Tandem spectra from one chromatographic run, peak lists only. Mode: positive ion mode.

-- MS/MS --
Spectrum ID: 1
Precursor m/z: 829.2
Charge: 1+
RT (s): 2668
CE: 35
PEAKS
287.1; 391
331.1; 22
419.1; 79
493.2; 35
511.4; 28
535.2; 154
667.1; 117
697.2; 1000
785.6; 46
787.8; 52

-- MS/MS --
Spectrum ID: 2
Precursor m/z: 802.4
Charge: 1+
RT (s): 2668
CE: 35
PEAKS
306.1; 77
432.2; 53
450.2; 82
466.3; 32
468.2; 1000
640.4; 30
784.3; 186

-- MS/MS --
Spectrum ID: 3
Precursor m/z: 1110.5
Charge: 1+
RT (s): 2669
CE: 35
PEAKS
450.2; 67
468.3; 208
612.2; 204
628.3; 64
630.3; 1000
786.4; 58
792.3; 123
930.5; 66
948.5; 637
1092.5; 115

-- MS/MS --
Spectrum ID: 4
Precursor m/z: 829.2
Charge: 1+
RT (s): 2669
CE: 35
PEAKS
287.0; 483
288.2; 103
331.2; 78
419.2; 132
493.2; 72
511.3; 72
535.1; 171
667.1; 196
697.1; 1000
698.1; 377

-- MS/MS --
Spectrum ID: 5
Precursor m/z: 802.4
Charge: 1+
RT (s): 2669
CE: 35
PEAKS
306.2; 72
432.2; 46
450.2; 81
466.3; 24
468.3; 1000
469.3; 248
640.4; 32
784.4; 152
785.5; 82

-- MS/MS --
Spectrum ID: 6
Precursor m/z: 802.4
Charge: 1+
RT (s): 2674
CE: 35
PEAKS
306.1; 84
432.2; 51
450.2; 85
466.3; 32
468.2; 1000
640.4; 33
784.4; 194

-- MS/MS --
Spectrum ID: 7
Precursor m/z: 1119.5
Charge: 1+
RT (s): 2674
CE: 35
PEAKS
539.4; 351
749.5; 416
907.0; 599
984.6; 717
1042.7; 920
1077.7; 599
1089.6; 342
1090.2; 447
1101.1; 746
1103.7; 1000

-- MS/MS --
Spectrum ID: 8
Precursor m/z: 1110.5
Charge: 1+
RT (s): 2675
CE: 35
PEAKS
468.3; 234
594.2; 72
612.3; 219
628.3; 65
630.4; 1000
774.3; 63
792.4; 114
930.5; 82
948.5; 525
1092.6; 81

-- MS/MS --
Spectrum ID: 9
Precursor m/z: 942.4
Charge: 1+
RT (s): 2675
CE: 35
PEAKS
587.1; 114
796.6; 190
801.3; 192
826.7; 175
898.5; 166
902.5; 115
904.2; 207
916.9; 1000
922.7; 89
925.5; 256

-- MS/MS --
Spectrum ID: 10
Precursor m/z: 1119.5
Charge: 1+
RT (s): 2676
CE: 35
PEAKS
963.2; 486
974.1; 653
1019.1; 337
1033.7; 319
1045.7; 759
1053.7; 590
1059.6; 506
1063.4; 1000
1072.3; 972
1107.3; 412

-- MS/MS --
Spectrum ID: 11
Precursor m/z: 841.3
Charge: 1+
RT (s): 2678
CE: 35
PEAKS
522.3; 48
626.2; 156
629.2; 49
647.2; 413
652.2; 236
670.2; 63
679.2; 273
684.2; 298
791.3; 93
809.2; 1000

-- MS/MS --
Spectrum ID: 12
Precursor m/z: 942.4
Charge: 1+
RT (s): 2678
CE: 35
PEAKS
407.4; 395
595.3; 341
812.8; 388
827.8; 322
866.3; 371
869.0; 667
895.2; 322
907.3; 760
924.5; 557
926.4; 1000

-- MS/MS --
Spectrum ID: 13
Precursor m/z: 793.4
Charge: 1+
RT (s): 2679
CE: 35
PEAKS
615.3; 518
630.3; 992
631.2; 1000
649.3; 586
723.9; 555
753.4; 502
757.1; 580
772.8; 579
774.8; 712
775.6; 461

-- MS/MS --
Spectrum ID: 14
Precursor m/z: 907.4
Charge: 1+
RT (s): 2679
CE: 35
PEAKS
519.1; 201
556.6; 319
745.3; 505
756.3; 254
804.3; 257
863.2; 354
863.9; 234
889.3; 370
891.2; 1000
892.3; 317

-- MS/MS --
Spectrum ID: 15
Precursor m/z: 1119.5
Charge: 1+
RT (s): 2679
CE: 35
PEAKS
896.5; 210
942.2; 735
977.3; 1000
1001.0; 288
1018.1; 256
1029.6; 425
1050.2; 261
1081.4; 524
1089.5; 568
1098.3; 317

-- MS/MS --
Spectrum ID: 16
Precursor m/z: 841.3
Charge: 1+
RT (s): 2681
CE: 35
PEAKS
522.3; 45
626.2; 162
629.2; 44
647.2; 390
652.3; 216
670.2; 76
679.2; 306
684.2; 312
791.3; 85
809.2; 1000

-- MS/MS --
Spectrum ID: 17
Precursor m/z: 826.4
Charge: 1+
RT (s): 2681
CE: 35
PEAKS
268.1; 152
372.1; 27
414.2; 26
516.2; 27
518.3; 36
534.2; 246
662.3; 42
680.2; 1000
808.2; 49

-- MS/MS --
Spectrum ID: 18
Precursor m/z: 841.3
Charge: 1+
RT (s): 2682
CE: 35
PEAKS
626.3; 187
647.2; 456
648.3; 187
652.3; 256
679.2; 370
680.3; 126
684.2; 350
685.2; 120
809.3; 1000
810.3; 418

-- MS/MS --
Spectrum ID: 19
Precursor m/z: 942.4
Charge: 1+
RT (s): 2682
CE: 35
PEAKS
345.6; 287
548.4; 459
661.7; 250
762.5; 353
809.4; 591
859.3; 420
886.2; 792
911.6; 1000
917.8; 223
924.2; 574

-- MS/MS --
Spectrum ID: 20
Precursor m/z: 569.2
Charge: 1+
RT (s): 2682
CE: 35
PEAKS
431.2; 143
449.0; 33
455.2; 37
461.2; 27
479.1; 27
485.1; 39
497.2; 53
515.1; 116
533.1; 1000
551.0; 856

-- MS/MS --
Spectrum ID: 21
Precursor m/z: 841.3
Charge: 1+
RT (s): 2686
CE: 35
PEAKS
522.2; 48
626.2; 180
629.3; 63
647.2; 383
652.3; 260
670.2; 77
679.3; 297
684.2; 293
791.3; 99
809.2; 1000

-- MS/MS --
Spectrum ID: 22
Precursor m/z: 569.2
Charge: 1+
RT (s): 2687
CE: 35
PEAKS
431.1; 164
449.0; 37
461.2; 36
479.1; 28
485.1; 39
497.1; 50
515.1; 101
533.1; 1000
551.0; 854

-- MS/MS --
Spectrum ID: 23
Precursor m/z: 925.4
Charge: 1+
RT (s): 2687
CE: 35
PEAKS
744.3; 752
772.8; 711
780.1; 490
796.3; 658
883.8; 455
888.7; 753
893.5; 371
905.0; 363
907.2; 1000
907.8; 730

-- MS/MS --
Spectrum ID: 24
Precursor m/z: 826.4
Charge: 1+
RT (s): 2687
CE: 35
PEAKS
268.1; 149
284.2; 21
372.0; 41
414.1; 27
516.2; 42
518.2; 47
534.1; 253
662.2; 73
680.2; 1000
808.3; 76

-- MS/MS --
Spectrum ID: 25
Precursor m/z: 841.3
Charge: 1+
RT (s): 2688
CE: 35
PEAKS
626.3; 241
647.2; 537
648.3; 308
652.3; 255
679.2; 384
680.3; 249
684.2; 459
685.2; 226
809.3; 1000
810.3; 889

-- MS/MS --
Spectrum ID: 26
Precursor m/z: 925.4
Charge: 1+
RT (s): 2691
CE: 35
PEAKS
594.7; 327
703.1; 505
704.1; 394
796.2; 515
868.2; 294
874.7; 1000
881.2; 353
901.9; 371
913.6; 498
917.1; 898

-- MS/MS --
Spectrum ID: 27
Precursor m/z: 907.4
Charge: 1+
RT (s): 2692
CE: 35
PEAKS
444.4; 905
533.1; 397
609.4; 940
623.4; 332
726.1; 753
745.3; 1000
775.3; 694
859.2; 518
862.4; 624
873.5; 674

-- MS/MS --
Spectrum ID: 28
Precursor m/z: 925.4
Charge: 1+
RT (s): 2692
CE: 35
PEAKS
595.1; 570
625.9; 466
703.3; 588
853.7; 494
865.4; 370
895.1; 357
897.6; 391
902.4; 775
907.8; 608
917.2; 1000

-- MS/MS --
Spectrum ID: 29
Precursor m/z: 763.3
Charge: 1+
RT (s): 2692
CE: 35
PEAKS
473.0; 165
600.1; 238
686.0; 170
717.8; 273
726.6; 1000
728.9; 161
732.0; 183
733.4; 407
745.3; 273
747.6; 149

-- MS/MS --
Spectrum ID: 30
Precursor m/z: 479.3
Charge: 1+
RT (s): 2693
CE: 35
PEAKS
271.1; 345
281.2; 253
298.6; 180
299.4; 299
303.3; 342
317.1; 395
389.5; 104
443.5; 320
461.2; 1000
462.3; 163

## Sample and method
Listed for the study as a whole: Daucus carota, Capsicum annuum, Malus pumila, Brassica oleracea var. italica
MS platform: LTQ-FT (Thermo Fisher Scientific)
Sample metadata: tissue: fruit; organism: Capsicum annuum; isolate: KDRI2022_SE62_KP008
Dataset: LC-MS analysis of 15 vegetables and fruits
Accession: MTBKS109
